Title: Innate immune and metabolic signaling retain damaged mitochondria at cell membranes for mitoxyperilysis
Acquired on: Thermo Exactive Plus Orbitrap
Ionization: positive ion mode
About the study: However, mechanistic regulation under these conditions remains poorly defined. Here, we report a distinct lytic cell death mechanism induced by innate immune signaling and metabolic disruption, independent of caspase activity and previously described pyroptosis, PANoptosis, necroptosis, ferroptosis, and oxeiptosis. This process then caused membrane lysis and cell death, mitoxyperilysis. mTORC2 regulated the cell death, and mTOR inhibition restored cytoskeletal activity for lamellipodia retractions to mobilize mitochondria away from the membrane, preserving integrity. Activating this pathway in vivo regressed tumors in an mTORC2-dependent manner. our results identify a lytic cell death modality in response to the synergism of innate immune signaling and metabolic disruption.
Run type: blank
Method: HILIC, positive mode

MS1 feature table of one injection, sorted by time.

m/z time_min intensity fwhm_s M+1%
166.0972 5.17 2.4e6 11 -
127.0864 5.17 2.4e6 9 -
170.1173 5.17 2.3e6 14 -
128.1068 5.17 2.3e6 9 -
74.0599 5.17 2.1e6 16 -
125.0596 5.17 1.9e6 9 -
157.0839 5.17 1.8e6 9 -
114.0912 5.21 4.1e8 7 -
201.1595 5.21 2.0e8 7 -
215.1750 5.21 5.3e7 7 -
297.1324 5.21 2.7e7 9 16
74.0963 5.21 2.3e7 35 4
255.1584 5.21 1.9e7 9 -
429.1897 5.21 1.7e7 14 -
226.1797 5.21 1.4e7 7 -
209.1380 5.21 1.2e7 7 -
115.0752 5.21 1.0e7 7 -
251.1272 5.21 8.6e6 9 -
233.1167 5.21 8.4e6 11 -
155.1065 5.21 7.4e6 7 -
183.1490 5.21 7.3e6 9 -
165.1119 5.21 6.7e6 7 -
431.2053 5.21 5.6e6 7 -
137.0960 5.21 5.5e6 7 -
187.0941 5.21 5.5e6 9 -
272.1849 5.21 5.5e6 7 16
244.1901 5.21 5.4e6 7 -
195.1377 5.21 5.1e6 7 -
445.1846 5.21 3.7e6 7 -
153.0908 5.21 3.3e6 9 -
139.0752 5.21 3.2e6 9 -
183.1013 5.21 3.2e6 7 -
123.1166 5.21 3.0e6 11 -
109.1011 5.21 3.0e6 11 -
279.1219 5.21 3.0e6 14 -
171.1014 5.21 2.8e6 7 -
113.0596 5.21 2.8e6 9 -
165.0908 5.21 2.7e6 7 -
179.1064 5.21 2.7e6 9 -
281.1376 5.21 2.5e6 9 -
211.1325 5.21 2.4e6 7 -
289.1613 5.21 2.3e6 7 -
360.2369 5.21 2.1e6 11 20
130.0862 5.21 2.1e6 33 -
151.1116 5.21 2.1e6 7 -
118.0650 5.21 2.0e6 9 -
124.0759 5.21 1.9e6 14 -
462.2113 5.21 1.9e6 7 -
89.0708 5.21 1.9e6 13 -
267.1584 5.21 1.8e6 7 -
197.1170 5.21 1.7e6 7 -
195.1225 5.25 1.2e8 9 -
217.1043 5.25 7.4e7 7 -
283.1743 5.25 7.3e7 7 12
300.2008 5.25 6.8e7 7 14
299.1480 5.25 6.0e7 9 -
135.0803 5.25 5.6e7 9 10
165.0756 5.25 4.4e7 9 -
305.1561 5.25 3.2e7 7 13
284.2060 5.25 2.0e7 9 -
321.1299 5.25 1.7e7 7 16
133.0858 5.25 1.5e7 9 5
328.2319 5.25 1.4e7 9 -
89.0596 5.25 1.4e7 42 4
129.0545 5.25 9.2e6 9 -
177.1120 5.25 7.5e6 11 -
240.1800 5.25 7.3e6 9 -
344.2060 5.25 5.4e6 7 -
119.0854 5.25 4.7e6 9 -
372.2581 5.25 4.6e6 9 -
107.0854 5.25 2.9e6 9 -
111.0440 5.25 1.9e6 9 -
344.2268 5.28 4.9e7 7 -
388.2530 5.28 3.0e7 9 -
185.1146 5.28 2.8e7 28 9
327.2003 5.28 1.3e7 7 -
432.2793 5.28 1.2e7 7 19
349.1822 5.28 8.1e6 7 -
101.0960 5.28 2.4e6 44 6
476.3056 5.32 4.8e6 9 -
146.9802 5.32 2.9e6 54 -
157.0970 5.32 2.0e6 9 -
151.0963 5.36 2.3e7 9 7
173.0782 5.36 1.9e7 9 6
180.1592 5.36 3.8e6 37 8
168.1228 5.36 3.4e6 9 -
85.0759 5.52 3.4e6 22 4
138.0912 5.52 2.8e6 19 8
83.0602 5.60 7.4e6 19 -
85.0395 5.64 5.7e6 12 -
156.1380 5.72 4.0e8 14 10
123.0789 5.92 6.2e7 14 7
82.0524 5.92 4.6e7 14 5
81.0446 5.92 1.9e7 12 5
98.0711 5.92 5.1e6 14 5
139.0738 5.92 2.5e6 14 -
124.0867 5.96 9.2e7 17 7
271.2622 5.96 1.5e7 19 18
85.0395 5.96 1.1e7 12 -
163.0976 5.96 6.7e6 17 8
99.0551 5.96 4.5e6 14 -
167.0924 5.96 4.4e6 10 7
297.2777 5.96 4.3e6 19 17
176.1052 5.96 4.2e6 7 9
179.0924 5.96 4.0e6 14 10
149.0819 5.96 3.9e6 12 7
140.0816 5.96 3.5e6 14 -
107.0602 5.96 2.7e6 12 -
67.0291 5.96 2.6e6 26 4
135.0788 5.96 2.6e6 10 7
161.0818 5.96 2.5e6 14 -
100.0629 5.96 2.0e6 26 -
202.1083 5.96 1.9e6 14 8
384.7707 6.00 2.3e6 33 49
201.1594 6.32 1.8e6 19 10
81.0446 6.36 1.8e7 24 -
187.1438 6.44 9.2e7 17 10
227.1748 6.44 4.0e6 38 14
271.2622 6.59 1.6e7 19 18
163.0976 6.59 6.2e6 19 9
297.2777 6.59 4.7e6 14 19
124.0866 6.67 9.1e7 17 7
123.0789 6.67 7.9e7 17 7
82.0524 6.67 6.1e7 14 5
81.0446 6.67 2.5e7 17 5
85.0395 6.67 1.6e7 17 3
83.0602 6.67 7.7e6 17 5
98.0711 6.67 7.0e6 17 5
99.0551 6.67 6.0e6 17 3
149.0820 6.67 4.0e6 10 6
101.0344 6.67 3.8e6 17 -
67.0291 6.67 3.6e6 10 -
167.0924 6.67 3.2e6 14 7
107.0602 6.67 3.0e6 14 -
101.0708 6.67 2.7e6 19 -
179.0924 6.67 2.6e6 19 -
100.0629 6.67 2.5e6 17 -
176.1054 6.67 2.5e6 10 -
112.0503 6.67 2.0e6 14 -
94.0524 6.67 1.7e6 10 -
140.0816 6.71 3.8e6 19 -
139.0738 6.71 3.3e6 19 6
243.1822 7.03 2.7e6 17 29
149.0821 7.15 3.4e6 10 7
107.0603 7.15 2.9e6 12 -
67.0291 7.15 2.7e6 7 -
84.0555 7.19 2.7e6 7 -
85.0759 7.23 2.0e6 14 -
124.0867 7.39 1.4e8 12 7
123.0790 7.39 1.1e8 12 6
82.0524 7.39 8.6e7 12 4
85.0395 7.39 2.0e7 12 3
271.2624 7.39 1.7e7 26 16
149.0820 7.39 5.5e6 12 7
167.0925 7.39 5.4e6 12 6
67.0291 7.39 4.5e6 14 -
179.0925 7.39 4.1e6 14 6
100.0630 7.39 3.1e6 17 -
176.1055 7.39 3.0e6 19 10
161.0820 7.39 2.4e6 24 8
135.0790 7.39 2.3e6 19 10
72.0682 7.39 2.2e6 14 -
94.0525 7.39 1.8e6 17 -
166.0973 7.39 1.8e6 43 8
68.0495 7.39 1.7e6 17 -
81.0447 7.43 2.9e7 12 -
98.0712 7.43 7.2e6 12 4
163.0977 7.43 6.8e6 12 8
99.0552 7.43 6.8e6 12 4
60.0446 7.43 5.3e6 19 5
140.0817 7.43 4.2e6 12 6
139.0739 7.43 4.1e6 17 6
297.2779 7.43 4.0e6 26 21
107.0603 7.43 3.2e6 14 -
98.0474 7.43 2.2e6 17 -
156.1382 7.79 1.2e7 45 10
195.1225 7.87 1.0e7 29 8
217.1042 7.87 3.3e6 19 7
60.0446 7.87 2.2e6 429 -
151.0964 8.03 4.3e6 36 7
239.1484 8.11 1.1e7 26 11
261.1302 8.15 3.0e6 17 11
283.1745 8.31 4.0e6 24 12
300.2009 8.31 4.0e6 24 12
305.1563 8.31 2.1e6 15 12
344.2269 8.51 3.2e6 17 15
85.0760 8.67 3.2e6 20 4
388.2532 8.67 1.9e6 15 16
135.0803 9.00 2.8e6 15 10
299.1481 9.00 2.8e6 12 16
165.0756 9.00 2.1e6 12 7
124.0869 9.04 1.0e7 10 -
123.0790 9.04 7.9e6 10 6
82.0525 9.04 6.0e6 10 -
81.0447 9.04 2.7e6 10 -
123.0790 9.32 3.3e6 10 7
82.0525 9.32 2.4e6 15 -
185.1147 9.40 1.5e7 105 9
142.1226 9.40 1.9e6 467 -
130.0862 9.65 3.2e6 80 6
144.9821 9.77 2.8e6 56 5
80.9478 10.01 2.6e6 103 -
155.1542 10.18 2.0e6 32 11
107.0702 10.22 2.0e7 427 -
101.0960 10.22 2.9e6 412 -
163.1327 10.26 8.9e7 429 -
226.1910 10.34 2.4e6 51 13
180.1593 10.46 4.9e6 415 -
332.3302 10.75 3.0e6 20 25
304.2990 10.83 2.0e6 20 21
124.0869 10.83 1.8e6 27 -
284.3305 10.87 7.2e6 20 21
278.1850 10.95 2.3e6 12 31
194.1539 11.36 2.1e6 12 14
143.1178 11.40 3.8e6 112 7
276.1718 11.40 2.1e6 10 13
242.2109 11.52 4.4e7 10 14
130.1590 11.60 3.3e6 12 9
192.1745 11.64 1.0e8 12 14
272.1850 11.64 1.2e7 12 13
164.1361 11.64 8.1e6 429 -
226.1798 11.80 2.8e6 12 14
248.2215 11.93 1.2e7 12 14
170.1286 12.13 3.1e6 112 -
258.2057 12.29 4.2e6 10 14
102.1276 12.66 2.2e6 15 6
171.1489 12.78 8.9e7 10 10
154.1225 12.78 2.5e6 10 8
100.1120 12.90 1.3e7 10 6
83.0854 12.90 2.1e6 329 6
74.0964 13.07 4.6e6 12 4
225.1958 13.19 1.8e6 10 12
158.1539 13.23 1.6e7 10 9
173.1647 13.23 2.0e6 10 -
118.1225 13.35 1.2e8 10 0
119.1258 13.35 8.6e6 10 3
202.1799 13.39 5.7e7 10 12
199.1803 13.39 2.1e7 12 12
185.1646 13.47 1.3e8 10 11
118.1226 13.84 2.6e6 10 7
143.1179 13.88 3.7e6 10 7
285.0463 13.92 2.4e6 176 -
336.0523 13.96 4.7e6 176 -
90.0913 13.96 4.3e6 12 5
711.0674 13.96 2.8e6 159 -
446.0528 14.00 1.9e6 134 -
338.0493 14.04 9.0e6 169 -
342.0434 14.04 3.1e6 156 -
715.0615 14.04 2.7e6 159 8
302.1955 14.16 1.2e7 12 17
164.1281 14.16 3.3e6 7 -
340.0463 14.20 7.4e6 159 1
713.0644 14.25 3.4e6 159 8
179.0404 14.41 4.0e6 176 -
172.9563 14.53 2.0e6 78 5
131.9297 14.57 1.8e6 80 -
177.0434 14.65 3.9e6 178 -
106.0862 14.65 3.1e6 10 -
777.4835 14.90 3.1e6 7 -
775.4865 14.90 2.4e6 7 -
779.4806 14.90 2.1e6 7 -
314.7784 14.93 2.6e7 20 -
430.6955 14.93 2.1e7 20 -
432.6925 14.93 2.0e7 20 -
316.7754 14.93 1.7e7 20 -
312.7813 14.93 1.6e7 20 -
490.6514 14.93 1.3e7 18 -
434.6896 14.93 1.2e7 20 -
488.6543 14.93 1.1e7 18 -
428.6984 14.93 9.6e6 18 -
492.6484 14.93 8.0e6 20 -
548.6103 14.93 5.2e6 18 -
486.6572 14.93 4.5e6 18 -
376.7309 14.93 4.4e6 20 -
550.6074 14.93 4.0e6 18 -
436.6866 14.93 3.7e6 18 -
494.6454 14.93 3.3e6 18 -
778.4448 14.93 2.0e6 16 10
786.4330 14.93 2.0e6 18 -
606.5683 14.97 8.3e6 16 -
608.5653 14.97 6.7e6 16 -
604.5712 14.97 5.6e6 16 -
666.5233 14.97 5.3e6 16 -
664.5262 14.97 5.2e6 16 -
782.4389 14.97 4.6e6 18 9
780.4418 14.97 3.9e6 18 10
610.5612 14.97 3.7e6 16 -
668.5203 14.97 3.4e6 16 -
662.5291 14.97 3.3e6 16 -
724.4811 14.97 3.1e6 16 -
726.4782 14.97 2.1e6 16 -
602.5742 14.97 1.8e6 16 -
722.4840 15.01 2.9e6 16 -
196.8648 15.09 2.9e7 20 -
372.7368 15.09 1.2e7 20 -
374.7339 15.09 9.4e6 20 -
200.8589 15.09 9.4e6 20 -
318.7724 15.09 5.4e6 20 -
80.9477 15.12 2.2e8 22 -
82.9447 15.12 7.8e7 22 -
256.8200 15.12 2.9e7 20 -
198.8619 15.12 2.9e7 20 -
254.8230 15.12 2.3e7 20 -
258.8170 15.12 1.4e7 20 -
512.6989 15.12 9.5e6 11 -
138.9063 15.12 9.1e6 20 -
514.6959 15.12 8.5e6 16 -
452.7430 15.12 7.1e6 9 -
140.9033 15.12 6.7e6 20 -
572.6539 15.12 6.2e6 16 -
370.7397 15.12 6.1e6 20 -
570.6569 15.12 5.7e6 9 -
630.6117 15.12 4.9e6 16 -
516.6931 15.12 4.9e6 9 -
458.7341 15.12 4.6e6 16 -
510.7018 15.12 4.0e6 11 -
574.6510 15.12 3.8e6 16 -
628.6147 15.12 3.6e6 18 -
632.6088 15.12 3.6e6 16 -
688.5695 15.12 3.4e6 16 -
260.8141 15.12 3.2e6 20 -
690.5666 15.12 3.0e6 16 -
806.4837 15.12 2.4e6 14 -
804.4866 15.12 2.0e6 16 -
568.6597 15.12 2.0e6 16 -
634.6059 15.12 1.7e6 16 -
220.9091 15.16 7.1e7 9 -
222.9061 15.16 4.5e7 9 -
396.7813 15.16 2.2e7 9 -
338.8228 15.16 1.9e7 9 3
278.8674 15.16 1.7e7 9 2
336.8257 15.16 1.4e7 9 -
454.7400 15.16 1.4e7 11 -
398.7784 15.16 1.3e7 9 -
394.7843 15.16 1.2e7 9 -
456.7371 15.16 1.2e7 9 -
224.9032 15.16 7.6e6 9 -
282.8614 15.16 5.7e6 7 -
538.7407 15.16 5.2e6 7 -
594.7016 15.16 5.1e6 7 -
596.6986 15.16 5.0e6 7 -
400.7754 15.16 4.1e6 9 -
534.7465 15.16 3.7e6 7 -
654.6565 15.16 3.5e6 7 -
652.6594 15.16 3.5e6 7 -
712.6144 15.16 3.1e6 7 -
598.6955 15.16 2.7e6 7 -
656.6535 15.16 2.6e6 7 -
770.5721 15.16 2.2e6 7 -
710.6173 15.16 2.2e6 7 -
206.8936 15.16 2.0e6 7 -
714.6114 15.16 2.0e6 7 -
772.5694 15.16 2.0e6 7 -
592.7044 15.16 2.0e6 7 -
342.8168 15.16 1.9e6 7 -
244.9534 15.20 2.2e8 9 4
384.9146 15.20 2.1e7 9 -
302.9117 15.20 1.9e7 9 4
360.8702 15.20 1.6e7 7 -
362.8672 15.20 1.5e7 7 -
466.9179 15.20 1.5e7 7 -
386.9117 15.20 1.4e7 9 -
418.8288 15.20 1.3e7 7 -
162.9507 15.20 1.0e7 9 -
230.9378 15.20 8.9e6 9 -
468.9150 15.20 8.4e6 7 -
422.8229 15.20 7.8e6 7 -
364.8643 15.20 4.8e6 7 -
164.9478 15.20 3.7e6 9 -
232.9349 15.20 3.0e6 9 -
90.9765 15.20 2.1e6 20 -
306.9058 15.20 2.1e6 7 -
408.9591 15.23 4.4e7 11 8
490.9625 15.23 4.1e7 11 11
326.9561 15.23 1.7e7 9 -
254.9822 15.23 1.3e7 32 -
548.9214 15.23 8.4e6 9 -
712.9255 15.23 7.6e6 7 -
794.9282 15.23 6.7e6 7 -
632.9199 15.23 5.4e6 9 -
714.9224 15.23 5.3e6 7 -
328.9532 15.23 5.0e6 9 -
550.9185 15.23 4.8e6 9 -
876.9306 15.23 4.5e6 7 -
796.9247 15.23 4.3e6 7 -
476.9468 15.23 1.9e6 7 -
172.9796 15.23 1.9e6 27 -
572.9650 15.27 2.6e7 11 15
654.9676 15.27 2.3e7 11 17
736.9702 15.27 2.0e7 11 17
818.9729 15.27 1.5e7 11 20
707.9905 15.27 3.1e6 16 41
336.9849 15.27 2.0e6 84 -
625.9881 15.27 2.0e6 11 36
500.9914 15.31 4.6e6 29 -
418.9879 15.31 4.0e6 86 10
830.9948 15.31 3.8e6 16 40
871.9954 15.31 3.5e6 16 50
789.9931 15.31 3.5e6 18 50
748.9910 15.31 3.5e6 18 44
